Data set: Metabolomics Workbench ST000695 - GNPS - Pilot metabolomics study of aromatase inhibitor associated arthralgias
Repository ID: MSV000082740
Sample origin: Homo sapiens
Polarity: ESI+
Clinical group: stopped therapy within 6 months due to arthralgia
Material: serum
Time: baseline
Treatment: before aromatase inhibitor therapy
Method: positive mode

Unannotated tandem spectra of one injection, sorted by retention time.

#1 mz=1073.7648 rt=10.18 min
strong (>30%): 1073.774 195.036
medium (5-30%): 879.731
weak (<5%): 116.968 851.705 846.750 134.980

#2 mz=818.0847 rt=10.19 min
strong (>30%): 518.530 800.789
medium (5-30%): 252.271 184.075 185.074 520.542 800.812 523.463 518.568
weak (<5%): 800.737 252.262

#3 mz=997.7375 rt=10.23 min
strong (>30%): 195.036 997.737
medium (5-30%): 937.721 980.674 143.119 877.714 599.506
weak (<5%): 575.498 877.750 116.967 980.794 652.516 937.746 955.729 652.551 650.520 631.451 852.703

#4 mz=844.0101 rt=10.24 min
strong (>30%): 544.547 184.073
medium (5-30%): 546.558 598.585 826.775 785.589 827.705 826.832 465.398 250.257
weak (<5%): 785.608 578.523

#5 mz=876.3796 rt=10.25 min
strong (>30%): 577.510 578.513 576.504 601.511 602.514 858.753 575.499
medium (5-30%): 600.507 603.523 599.501 579.520 604.530 573.489 574.490 855.745 859.752 580.530
weak (<5%): 872.770

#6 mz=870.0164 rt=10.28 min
strong (>30%): 598.588 811.594 570.566 572.562 553.508
medium (5-30%): 227.172 222.892 811.622 596.556 578.521 572.623 184.076 570.553 222.789 852.801 851.808 573.476

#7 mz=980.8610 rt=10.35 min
strong (>30%): 980.860
medium (5-30%): 786.600 100.113
weak (<5%): 600.519 184.074 602.522 945.811 612.477 575.500 599.494 963.845 601.527 822.757 83.085

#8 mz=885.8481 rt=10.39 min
strong (>30%): 588.507 605.607 564.511 867.835 590.520 868.756 600.507 587.506 604.601 586.490 599.497
medium (5-30%): 563.508 589.528 867.864 612.515 562.494 585.477 614.521

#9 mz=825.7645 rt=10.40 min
strong (>30%): 825.765
medium (5-30%): 551.493 552.498 525.478 579.526 550.491 580.526 526.485 524.478
weak (<5%): 578.519 553.508 554.517 523.473 549.479 808.739 577.520 608.575 553.537

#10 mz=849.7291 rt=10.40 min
strong (>30%): 576.504 575.501 550.489 549.486 552.504 578.519 551.501 577.517 604.537
medium (5-30%): 603.534 832.746
weak (<5%): 847.042 239.237 313.273 263.237 265.252 814.737 574.660

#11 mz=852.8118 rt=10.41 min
strong (>30%): 578.515 579.520 552.501 577.510 553.504 551.497 576.504
medium (5-30%): 550.490 554.511 580.529 575.501 581.529 549.488 555.512 604.540 606.544 605.537 835.750

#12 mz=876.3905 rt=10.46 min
strong (>30%): 602.522 576.506 578.521 577.516 575.503 601.519
medium (5-30%): 603.527 579.525 858.761 604.537
weak (<5%): 859.763 263.237
